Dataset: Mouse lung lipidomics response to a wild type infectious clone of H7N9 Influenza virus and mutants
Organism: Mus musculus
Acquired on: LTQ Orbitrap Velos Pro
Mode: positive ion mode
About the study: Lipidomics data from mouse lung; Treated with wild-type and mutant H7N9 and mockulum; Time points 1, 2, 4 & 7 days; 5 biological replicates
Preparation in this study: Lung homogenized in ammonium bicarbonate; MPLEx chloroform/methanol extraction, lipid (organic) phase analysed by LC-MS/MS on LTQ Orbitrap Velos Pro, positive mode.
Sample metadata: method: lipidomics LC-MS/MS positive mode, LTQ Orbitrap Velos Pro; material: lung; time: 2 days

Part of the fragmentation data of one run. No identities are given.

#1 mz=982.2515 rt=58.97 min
266.9323 / 30
281.0027 / 49
325.0356 / 10
341.0737 / 42
355.0413 / 78
371.0607 / 96
415.0397 / 11
429.1089 / 54
431.2212 / 11
433.2698 / 55
445.1844 / 100
503.2799 / 19
519.2262 / 22
963.9779 / 17

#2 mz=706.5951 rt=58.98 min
184.0492 / 100
313.2972 / 2
314.2239 / 4
341.3553 / 6
364.3212 / 2
365.3055 / 3
392.3641 / 9
393.3249 / 16
394.3533 / 11
565.6079 / 63
643.6958 / 9
661.7054 / 7
688.6317 / 15
689.6898 / 3

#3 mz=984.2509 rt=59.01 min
281.0714 / 42
282.0765 / 36
340.9719 / 39
355.1023 / 54
356.1483 / 56
357.1436 / 34
371.1696 / 64
372.3197 / 49
373.1706 / 57
429.1355 / 41
431.1798 / 47
445.1382 / 100
447.0701 / 70
519.0542 / 32

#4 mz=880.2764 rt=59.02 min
163.0599 / 4
223.0627 / 3
237.0782 / 100
238.0788 / 26
239.0748 / 24
311.0970 / 6
313.0939 / 2

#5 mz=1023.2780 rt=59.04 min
473.5225 / 35
601.6309 / 24
761.6481 / 26
787.0261 / 28
810.7808 / 30
818.5350 / 24
860.7412 / 30
861.6711 / 70
935.9886 / 24
938.6768 / 30
963.8912 / 44
1005.0098 / 100
1005.9510 / 93
1006.8021 / 49

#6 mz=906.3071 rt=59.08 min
302.0012 / 13
355.1138 / 14
429.0752 / 34
504.3280 / 16
506.4762 / 13
721.6620 / 15
821.8142 / 15
824.5991 / 76
829.1996 / 100
842.6743 / 20
845.6790 / 18
846.6689 / 22
887.6860 / 29
888.6685 / 28

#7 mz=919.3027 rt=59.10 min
561.6007 / 33
562.5507 / 20
575.5861 / 79
576.6199 / 41
585.4956 / 100
586.4952 / 99
757.6497 / 29
808.8518 / 20
832.3105 / 50
834.7100 / 91
837.7494 / 21
859.7677 / 85
900.9443 / 27
901.8698 / 65

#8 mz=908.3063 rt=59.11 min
306.0546 / 22
355.1482 / 18
429.2400 / 14
430.8091 / 27
562.3112 / 17
690.8492 / 12
823.1519 / 14
825.7709 / 16
826.7574 / 23
831.1666 / 100
848.7655 / 28
889.6858 / 49
890.6915 / 92
891.5358 / 18

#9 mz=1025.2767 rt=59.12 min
401.3611 / 37
705.5592 / 43
743.5936 / 88
764.1740 / 41
769.8798 / 46
784.7711 / 38
937.8566 / 43
964.8892 / 37
965.9857 / 41
980.8215 / 48
982.0551 / 40
989.8719 / 100
1007.0399 / 79
1007.8342 / 88

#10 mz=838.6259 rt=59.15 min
183.9883 / 68
184.7857 / 2
652.5773 / 5
653.5888 / 100
654.5632 / 6
655.6621 / 3
697.6309 / 3
756.6654 / 5
777.6117 / 4
778.6105 / 49
779.5739 / 22
780.6698 / 11
791.5874 / 4
820.7225 / 3

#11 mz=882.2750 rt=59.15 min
163.0598 / 6
223.0622 / 2
237.0780 / 100
238.0786 / 45
239.0744 / 61
240.0766 / 10
241.0694 / 3
305.9780 / 4
311.0962 / 4
312.0988 / 2
313.0945 / 5
314.0936 / 2
795.4808 / 2

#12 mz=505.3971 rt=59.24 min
283.1306 / 11
331.3071 / 8
408.3002 / 7
417.2545 / 8
431.2807 / 6
442.3362 / 12
445.3654 / 13
447.4106 / 41
459.4557 / 12
460.2650 / 35
486.6575 / 7
487.5002 / 100
488.4005 / 30
496.9475 / 8

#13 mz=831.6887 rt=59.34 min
184.0288 / 100
355.1113 / 2
385.3293 / 3
446.3832 / 9
447.3698 / 9
646.6528 / 2
771.0432 / 3
771.7545 / 4
772.6057 / 9
773.5785 / 8
787.6531 / 8
788.6516 / 4
812.7123 / 3
813.7341 / 16

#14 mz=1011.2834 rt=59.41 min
281.0436 / 19
355.1480 / 47
389.0830 / 24
402.2338 / 32
728.7935 / 19
729.6000 / 62
730.5627 / 100
731.5426 / 50
811.7834 / 18
951.8718 / 40
954.0011 / 21
978.8586 / 18
994.1818 / 98
994.8907 / 46

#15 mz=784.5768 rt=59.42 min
184.0127 / 3
601.5784 / 15
642.6841 / 3
643.6626 / 12
724.8728 / 16
725.5883 / 100

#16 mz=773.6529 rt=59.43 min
184.0360 / 100
184.8070 / 6
631.6888 / 2
632.6351 / 29
713.6411 / 2
714.6139 / 3
730.5597 / 2
755.7285 / 16

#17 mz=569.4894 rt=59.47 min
177.1279 / 10
189.1399 / 9
215.2127 / 44
243.2025 / 11
267.1826 / 100
285.1899 / 100
303.2132 / 16
470.4540 / 10
506.5258 / 11
509.4865 / 9
513.3828 / 17
524.6472 / 13
551.4724 / 93
552.4224 / 25

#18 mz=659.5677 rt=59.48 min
319.3343 / 11
321.2610 / 17
336.2499 / 32
377.4364 / 8
547.3970 / 21
559.4977 / 8
596.5105 / 8
599.5965 / 34
601.3423 / 12
616.5489 / 8
623.7731 / 8
627.7487 / 8
641.6755 / 100
642.6517 / 28

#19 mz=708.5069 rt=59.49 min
184.0723 / 10
185.0761 / 2
439.2010 / 18
495.2635 / 100
551.3256 / 50
607.3881 / 11

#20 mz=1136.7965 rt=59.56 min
530.3889 / 10
632.6998 / 27
650.7867 / 5
794.8663 / 9
810.8203 / 5
811.8734 / 5
956.8746 / 10
1012.6322 / 5
1018.3936 / 5
1047.8575 / 4
1076.6667 / 6
1092.8586 / 4
1101.1029 / 4
1118.8602 / 100

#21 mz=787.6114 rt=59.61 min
184.0395 / 100
185.0362 / 10
603.6240 / 3
689.6099 / 3
726.6021 / 5
727.6058 / 29
728.6285 / 14
731.3146 / 16
744.5345 / 2
768.7894 / 2
769.7494 / 8

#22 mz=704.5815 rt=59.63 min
392.3000 / 8
393.2875 / 7
406.2998 / 3
407.3171 / 21
408.3307 / 28
409.3114 / 3
410.3466 / 4
564.6833 / 4
599.5708 / 5
600.5690 / 41
670.6225 / 6
687.5704 / 6
688.5998 / 100
689.3619 / 5

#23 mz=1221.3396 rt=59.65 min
355.1022 / 30
519.1661 / 10
596.4592 / 32
662.5054 / 16
799.9756 / 11
811.6790 / 26
888.5612 / 25
899.7321 / 22
939.6426 / 13
1022.9546 / 15
1048.9169 / 21
1102.7437 / 10
1185.8337 / 18
1187.1667 / 100

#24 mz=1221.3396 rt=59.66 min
296.1797 / 11
299.0573 / 9
356.1975 / 22
503.2642 / 10
805.5256 / 20
980.2197 / 23
1072.9033 / 28
1118.4678 / 19
1135.9406 / 41
1161.0496 / 33
1162.9891 / 13
1185.8055 / 11
1186.5200 / 86
1203.2838 / 100

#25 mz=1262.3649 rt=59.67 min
731.6869 / 12
763.7993 / 15
841.8462 / 13
955.4102 / 12
969.7074 / 21
990.0334 / 22
1011.6810 / 19
1012.6268 / 30
1067.7416 / 19
1194.6666 / 14
1202.8573 / 27
1203.9067 / 15
1243.7152 / 37
1244.7229 / 100

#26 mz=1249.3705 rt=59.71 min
341.0217 / 18
342.0387 / 18
355.1660 / 20
356.1274 / 39
357.0511 / 27
372.1792 / 21
429.0443 / 96
430.1338 / 24
431.0502 / 79
503.2354 / 43
504.3074 / 28
505.2142 / 26
1171.2278 / 19
1187.4119 / 100

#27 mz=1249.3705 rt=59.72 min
281.2930 / 14
342.2623 / 15
355.0912 / 39
356.1561 / 21
429.2279 / 38
430.1707 / 44
446.0981 / 19
503.1896 / 22
503.9032 / 13
519.3839 / 12
1104.0686 / 14
1170.7708 / 19
1184.4924 / 17
1186.4137 / 100

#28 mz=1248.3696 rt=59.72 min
266.9679 / 8
281.2287 / 26
324.9651 / 14
341.0538 / 28
355.1415 / 100
371.0383 / 24
415.0950 / 9
429.1130 / 69
445.1511 / 8
503.2245 / 75
577.2018 / 10
651.1749 / 10
1185.3167 / 43
1229.9623 / 13

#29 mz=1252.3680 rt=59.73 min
282.9529 / 67
341.0243 / 100
343.0921 / 46
354.9747 / 56
356.0923 / 80
373.3046 / 45
429.0930 / 91
430.9908 / 95
431.9510 / 35
504.2096 / 62
505.1686 / 58
813.3490 / 54
1189.0554 / 51
1234.0938 / 44

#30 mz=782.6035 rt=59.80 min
184.0122 / 4
390.2988 / 10
392.2905 / 5
393.3205 / 8
394.3160 / 3
420.3473 / 5
421.3486 / 8
422.3454 / 4
446.3514 / 3
599.5612 / 3
641.6124 / 100
722.6316 / 9
723.5521 / 23
764.6139 / 7

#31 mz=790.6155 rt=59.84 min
184.0329 / 57
185.0428 / 15
186.0192 / 7
506.4010 / 2
605.6036 / 100
649.5707 / 8
732.5881 / 2
747.5764 / 6

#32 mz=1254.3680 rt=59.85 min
343.0638 / 52
355.0916 / 36
357.1492 / 83
429.4019 / 100
432.1976 / 43
433.1403 / 68
448.2465 / 64
507.4601 / 47
810.8187 / 42
1190.8669 / 83
1191.5519 / 70
1194.0284 / 39
1197.7401 / 37
1237.4851 / 45

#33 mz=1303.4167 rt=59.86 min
720.6229 / 11
779.4176 / 20
834.6428 / 9
953.6610 / 6
978.3268 / 14
996.8999 / 100
997.8933 / 34
1020.8190 / 9
1022.0513 / 11
1064.6602 / 15
1074.0480 / 19
1177.2427 / 8
1209.9104 / 6
1244.5121 / 9

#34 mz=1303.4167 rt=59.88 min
822.7195 / 15
876.6823 / 10
907.5033 / 23
994.7902 / 11
995.8163 / 37
996.8561 / 100
1011.8584 / 17
1020.5172 / 18
1084.7262 / 10
1089.0439 / 12
1157.7820 / 12
1231.8945 / 21
1256.0208 / 15
1285.8934 / 22

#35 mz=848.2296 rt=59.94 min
207.0323 / 9
237.0170 / 100
311.0909 / 16
341.0081 / 6
355.0841 / 13
371.0595 / 13
385.1209 / 6
429.0771 / 11
445.1193 / 13
459.1339 / 6
533.2119 / 5
707.7100 / 10
788.6465 / 14
789.7180 / 8

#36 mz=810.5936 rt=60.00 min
184.0206 / 5
627.6185 / 19
669.6899 / 3
750.8989 / 11
751.5950 / 100
752.4185 / 5

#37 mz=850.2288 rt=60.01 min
184.0723 / 10
223.0623 / 7
237.0782 / 100
238.0785 / 25
239.0748 / 20
311.0976 / 4

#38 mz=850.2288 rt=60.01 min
207.0403 / 9
237.0335 / 100
238.0442 / 31
239.0260 / 25
311.1254 / 12
313.0306 / 7
355.0851 / 7
371.0955 / 12
429.1169 / 7
445.2193 / 7
447.1120 / 10
708.7487 / 15
709.7042 / 23
790.7268 / 14

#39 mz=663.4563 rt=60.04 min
439.2013 / 13
495.2637 / 100
551.3260 / 65
607.3884 / 16

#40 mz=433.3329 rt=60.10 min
98.9839 / 100
109.1005 / 2
149.0227 / 24
208.9518 / 14
210.9491 / 19
212.9458 / 3
238.9994 / 4
313.2740 / 2

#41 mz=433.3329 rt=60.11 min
99.0977 / 15
126.9999 / 56
141.0406 / 73
149.0014 / 15
275.0519 / 99
289.0191 / 100
293.1046 / 31
307.1297 / 24
318.9483 / 9
320.8289 / 64
322.8532 / 47
345.0163 / 8
415.3987 / 29
416.3172 / 7

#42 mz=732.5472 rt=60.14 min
184.0247 / 51
340.2574 / 3
364.2421 / 6
365.2622 / 8
366.2485 / 5
368.3273 / 3
392.3115 / 7
393.3173 / 12
394.2965 / 7
591.5956 / 100
592.2312 / 3
714.6636 / 8
715.7148 / 2

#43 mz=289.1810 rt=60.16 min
88.0870 / 4
161.1566 / 8
163.1897 / 6
179.1855 / 6
191.1529 / 5
201.1181 / 6
225.2535 / 7
227.2073 / 10
228.2535 / 8
229.1166 / 21
231.1082 / 4
244.1768 / 10
271.1967 / 100
272.2814 / 22

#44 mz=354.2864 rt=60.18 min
103.0780 / 100
175.0720 / 70
266.9129 / 4
309.2095 / 2
336.4142 / 10
337.2191 / 31

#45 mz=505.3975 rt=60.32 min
281.0305 / 10
283.1263 / 12
375.2569 / 12
417.3220 / 14
445.4182 / 18
446.3712 / 9
447.3602 / 17
459.4681 / 16
460.3783 / 55
469.4757 / 12
486.9285 / 25
487.5787 / 100
488.4340 / 33
497.2275 / 15

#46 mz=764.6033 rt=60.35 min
184.0468 / 100
185.0201 / 24
186.0203 / 11
623.5990 / 10
639.6379 / 9
640.6570 / 9
721.5909 / 2

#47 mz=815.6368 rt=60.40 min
184.0281 / 100
185.0081 / 12
186.0513 / 3
630.6158 / 7
796.7704 / 5
797.7506 / 11

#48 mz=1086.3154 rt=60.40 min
281.0645 / 26
282.0267 / 10
355.1113 / 34
356.1272 / 30
371.1513 / 11
429.1658 / 24
430.1622 / 22
503.1407 / 17
504.1908 / 21
1036.9698 / 19
1037.7554 / 15
1038.3759 / 100
1052.3613 / 36
1068.8629 / 16

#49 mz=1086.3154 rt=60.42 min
266.9916 / 10
281.0859 / 25
340.9472 / 22
355.0114 / 73
371.1238 / 15
429.0654 / 52
459.1108 / 11
503.1402 / 64
577.2145 / 17
747.7095 / 9
1036.5015 / 35
1037.2333 / 100
1051.2402 / 46
1067.9343 / 12

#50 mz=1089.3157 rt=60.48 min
281.1419 / 5
355.0503 / 17
356.0897 / 16
357.0995 / 8
358.2364 / 9
429.1403 / 11
430.1556 / 8
431.1601 / 10
504.1367 / 9
505.1355 / 11
506.1769 / 5
580.1115 / 6
1040.1949 / 100
1054.2667 / 23

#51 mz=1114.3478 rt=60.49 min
267.0290 / 20
281.0125 / 41
282.0434 / 20
355.0853 / 100
356.1391 / 50
371.1647 / 22
429.1631 / 70
430.1049 / 43
446.1998 / 18
503.1069 / 60
504.1876 / 40
1037.9969 / 42
1052.3477 / 29
1069.7284 / 83

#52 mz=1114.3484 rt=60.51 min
266.9412 / 7
281.0549 / 31
325.0038 / 9
341.0453 / 21
354.9990 / 100
429.0485 / 61
445.1533 / 30
503.1113 / 60
577.1362 / 11
1036.2294 / 6
1037.3262 / 26
1051.3228 / 17
1068.6781 / 91
1069.8008 / 21

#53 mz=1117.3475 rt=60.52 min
281.1524 / 22
343.0509 / 21
355.0969 / 100
356.1373 / 59
357.0785 / 28
429.2704 / 29
430.1663 / 42
431.2252 / 24
432.2016 / 48
503.2197 / 21
504.2536 / 22
1040.4052 / 81
1053.7531 / 32
1054.4880 / 37

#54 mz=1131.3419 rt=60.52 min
328.8560 / 32
555.4174 / 58
709.7473 / 53
768.7765 / 81
829.7875 / 37
836.2466 / 69
846.6862 / 24
924.9017 / 39
930.5459 / 36
994.0116 / 100
1010.9529 / 48
1025.4503 / 47
1086.0981 / 75
1112.8715 / 66

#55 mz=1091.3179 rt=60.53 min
107.0272 / 80
127.1506 / 75
136.0136 / 80
182.9802 / 72
220.7756 / 88
264.2681 / 100
346.3100 / 78
379.8748 / 84
391.1736 / 78
573.0658 / 71
735.9723 / 83
906.9288 / 85
912.6456 / 74
981.4308 / 84

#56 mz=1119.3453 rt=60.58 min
264.2914 / 41
355.0830 / 33
356.1475 / 39
357.0557 / 44
358.1926 / 37
431.1717 / 46
506.1642 / 50
614.7153 / 78
615.6949 / 45
632.8049 / 100
956.9502 / 43
1042.1871 / 58
1056.3434 / 69
1101.0209 / 40

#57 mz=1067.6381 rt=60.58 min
99.9393 / 6
787.3273 / 18
843.3909 / 89
899.4532 / 100
955.5154 / 94
1011.5768 / 17

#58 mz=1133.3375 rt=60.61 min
442.4240 / 34
603.6279 / 36
628.6204 / 67
646.6326 / 62
651.5864 / 53
687.3801 / 34
785.6377 / 37
808.8944 / 65
832.7361 / 49
838.2012 / 52
970.8962 / 38
1074.5468 / 35
1114.8158 / 100
1115.9784 / 93

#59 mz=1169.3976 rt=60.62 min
835.7570 / 12
1013.8048 / 4
1014.7109 / 4
1015.4904 / 5
1040.7178 / 9
1069.7041 / 29
1070.7045 / 100
1071.7303 / 26
1096.8572 / 16
1097.9425 / 16
1111.0430 / 7
1140.1267 / 5
1152.0081 / 11
1152.9323 / 8

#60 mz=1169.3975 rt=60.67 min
1013.0148 / 2
1013.7686 / 6
1014.7524 / 2
1068.7064 / 29
1069.7155 / 100
1070.7946 / 38
1095.9137 / 9
1096.9114 / 4
1110.0266 / 2
1152.1536 / 3

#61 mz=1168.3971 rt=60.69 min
1012.7706 / 6
1067.8009 / 10
1068.7457 / 100
1069.7219 / 30
1095.7858 / 3

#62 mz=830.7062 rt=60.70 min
183.9656 / 22
446.4001 / 9
645.6206 / 6
668.6959 / 100
689.5837 / 8
707.6956 / 4
770.7183 / 9
771.5710 / 16
786.7008 / 4
787.6080 / 38
788.6807 / 6
811.8362 / 4
812.7286 / 17
813.7565 / 4

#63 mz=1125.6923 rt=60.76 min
809.7415 / 20
833.1229 / 24
835.8967 / 21
836.9678 / 18
857.8418 / 18
862.5275 / 17
893.9106 / 28
1063.1807 / 15
1065.2902 / 16
1066.0941 / 26
1067.7421 / 100
1071.4573 / 17
1107.1207 / 41
1107.8944 / 72

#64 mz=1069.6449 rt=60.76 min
93.9329 / 4
788.3290 / 11
789.3328 / 14
843.3945 / 7
844.3939 / 46
845.3961 / 77
899.4496 / 4
900.4547 / 43
901.4582 / 97
956.5185 / 26
957.5210 / 100
1013.5848 / 21

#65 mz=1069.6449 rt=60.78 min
956.5813 / 5
957.5907 / 17
1012.7964 / 17
1013.6429 / 100
1014.4817 / 5

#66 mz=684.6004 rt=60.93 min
118.0497 / 12
149.0446 / 19
221.0831 / 44
225.0416 / 29
239.0939 / 22
281.0494 / 16
285.0078 / 14
295.1004 / 9
299.0597 / 20
341.0163 / 68
355.0681 / 91
359.0272 / 100
400.9826 / 12
429.0866 / 96

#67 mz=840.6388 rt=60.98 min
183.9896 / 42
525.5657 / 2
654.7485 / 3
655.6154 / 100
656.5638 / 2
779.6957 / 4
780.6733 / 14
781.6169 / 5
782.6591 / 3
822.8075 / 3

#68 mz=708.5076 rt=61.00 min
184.0724 / 16
185.0759 / 4
439.2012 / 4
495.2637 / 69
551.3259 / 100
607.3884 / 58
663.4504 / 11

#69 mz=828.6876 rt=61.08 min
184.0181 / 30
643.6508 / 18
645.5573 / 10
685.7620 / 14
686.6940 / 16
687.6851 / 100
768.7220 / 19
769.6044 / 53
770.6012 / 18
785.5934 / 50
786.6619 / 16
809.8750 / 17
810.7512 / 73
820.0835 / 12

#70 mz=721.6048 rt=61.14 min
100.1121 / 2
124.9990 / 2
184.0723 / 100
185.0760 / 24
186.0766 / 11
598.5511 / 6

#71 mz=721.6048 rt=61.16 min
184.0285 / 99
185.0087 / 27
364.2522 / 13
581.6696 / 12
598.6392 / 100
607.6091 / 11
641.7208 / 17
659.7073 / 42
662.5930 / 12
663.6129 / 22
677.4865 / 65
679.5603 / 10
704.5195 / 43
705.4890 / 63

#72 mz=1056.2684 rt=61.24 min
266.9438 / 39
281.0600 / 30
324.9603 / 16
341.0027 / 51
342.0324 / 27
355.0804 / 100
356.0282 / 50
371.0827 / 91
372.0797 / 33
429.1249 / 55
430.1737 / 32
445.1376 / 74
446.1560 / 51
504.2020 / 26

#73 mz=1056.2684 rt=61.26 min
250.9776 / 15
266.9373 / 28
281.0033 / 33
325.0811 / 10
340.9762 / 52
355.0529 / 100
371.0809 / 97
429.0658 / 51
445.1294 / 66
503.1962 / 21
519.1156 / 22
593.1477 / 6
1038.1437 / 9
1038.9542 / 6

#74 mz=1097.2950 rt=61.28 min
701.8293 / 47
714.6743 / 43
742.7397 / 48
773.6638 / 47
810.7522 / 47
814.2971 / 57
835.9845 / 83
836.8230 / 46
966.7802 / 65
1037.3300 / 46
1042.8058 / 55
1063.6642 / 39
1080.0612 / 100
1081.1012 / 82

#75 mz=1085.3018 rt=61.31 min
250.9634 / 42
355.1811 / 100
356.1831 / 60
371.1983 / 91
372.1802 / 30
429.1640 / 34
445.2172 / 45
446.1331 / 78
459.3462 / 43
481.4149 / 43
603.5608 / 67
605.7394 / 33
1025.1823 / 45
1067.0421 / 56

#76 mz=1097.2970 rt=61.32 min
700.7845 / 39
771.3495 / 31
772.7693 / 34
799.5868 / 39
835.9325 / 48
892.8976 / 33
935.8376 / 48
967.6975 / 34
1038.0330 / 49
1062.2145 / 41
1068.7642 / 29
1079.1914 / 100
1079.9451 / 88
1080.8024 / 46

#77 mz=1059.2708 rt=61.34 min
281.0703 / 35
341.0973 / 40
355.0571 / 100
356.0642 / 33
357.0570 / 39
371.1050 / 73
372.0884 / 33
373.1729 / 42
429.0449 / 38
431.0919 / 34
446.0852 / 39
447.0819 / 40
577.5626 / 67
1041.1494 / 33

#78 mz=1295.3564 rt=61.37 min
341.0960 / 13
355.1449 / 10
371.2424 / 10
429.1450 / 35
430.1039 / 19
521.1312 / 19
612.6400 / 18
1149.2633 / 12
1233.0740 / 18
1234.0455 / 13
1236.1165 / 28
1260.3468 / 61
1261.3682 / 100
1278.2375 / 13

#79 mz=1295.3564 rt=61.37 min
266.1400 / 21
281.0522 / 19
282.1389 / 31
342.1715 / 17
355.1833 / 12
431.3227 / 12
889.5925 / 24
1025.1302 / 21
1100.3750 / 17
1232.1449 / 17
1243.5643 / 14
1244.3528 / 14
1259.0905 / 22
1260.4331 / 100

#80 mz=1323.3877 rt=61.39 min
281.0198 / 56
341.0004 / 59
355.1035 / 69
356.0836 / 67
357.1348 / 40
371.2083 / 37
429.0505 / 62
430.1910 / 48
431.1916 / 42
503.1915 / 72
504.2242 / 31
505.2148 / 91
1260.6527 / 100
1261.3130 / 99

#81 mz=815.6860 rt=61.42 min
184.0331 / 100
185.0189 / 23
185.9962 / 8
796.7426 / 11
797.7738 / 25

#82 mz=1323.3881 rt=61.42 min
281.1402 / 28
327.0729 / 18
341.1313 / 69
355.1613 / 85
356.0839 / 38
371.0680 / 19
429.1478 / 100
430.1679 / 39
445.2291 / 25
503.1828 / 74
504.1193 / 40
741.4214 / 25
1121.1621 / 17
1260.5555 / 65

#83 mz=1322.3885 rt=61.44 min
281.1247 / 24
341.1093 / 29
355.1571 / 100
371.1379 / 16
415.4523 / 15
429.1959 / 92
445.2403 / 27
503.2188 / 70
577.2754 / 19
633.7567 / 11
1243.0009 / 14
1257.8796 / 13
1259.1835 / 46
1295.0972 / 17

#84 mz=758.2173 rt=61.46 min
149.0443 / 72
167.0546 / 17
184.0724 / 43
221.0834 / 44
225.0419 / 36
239.0939 / 23
281.0500 / 75
285.0085 / 21
299.0606 / 100
341.0165 / 47
344.9750 / 28
355.0686 / 40
359.0273 / 77
415.0352 / 49

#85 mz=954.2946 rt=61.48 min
121.8343 / 4
223.0609 / 5
237.0781 / 100
238.0782 / 25
239.0746 / 17
241.8075 / 4
258.9794 / 5
322.8852 / 4
363.0685 / 4
434.3388 / 4
567.5350 / 5
651.4099 / 6
751.1891 / 5
819.5022 / 5

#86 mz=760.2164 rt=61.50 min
149.0441 / 35
184.0724 / 100
221.0832 / 21
281.0499 / 33
299.0605 / 49
300.0610 / 20
301.0575 / 24
341.0162 / 17
355.0683 / 21
357.0658 / 17
359.0267 / 25
361.0243 / 20
415.0345 / 20
417.0330 / 27

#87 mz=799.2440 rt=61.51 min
183.9903 / 100
571.5176 / 5
613.6688 / 2
615.7328 / 2
616.6223 / 2
657.6924 / 22
658.6428 / 8
739.5015 / 28
740.5564 / 11
755.5558 / 11
756.5721 / 6
780.7913 / 5
781.7202 / 29

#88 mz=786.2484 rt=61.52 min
183.9705 / 100
185.0969 / 4
503.2336 / 3
601.6086 / 5
602.5609 / 8
643.7318 / 2
644.6489 / 22
645.6374 / 8
667.0977 / 2
725.5973 / 4
726.5266 / 58
727.5363 / 16
767.6512 / 15
768.6002 / 6

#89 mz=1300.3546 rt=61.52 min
1299.3735 / 42
1300.3896 / 100

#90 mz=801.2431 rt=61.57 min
184.0253 / 100
184.9735 / 17
544.6251 / 4
571.5190 / 8
572.6074 / 6
659.6385 / 83
660.6765 / 93
671.7678 / 4
677.5984 / 6
741.6411 / 11
742.7002 / 11
757.6677 / 22
782.8805 / 34
783.7843 / 17

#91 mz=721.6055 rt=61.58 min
124.9993 / 2
184.0723 / 100
185.0759 / 13
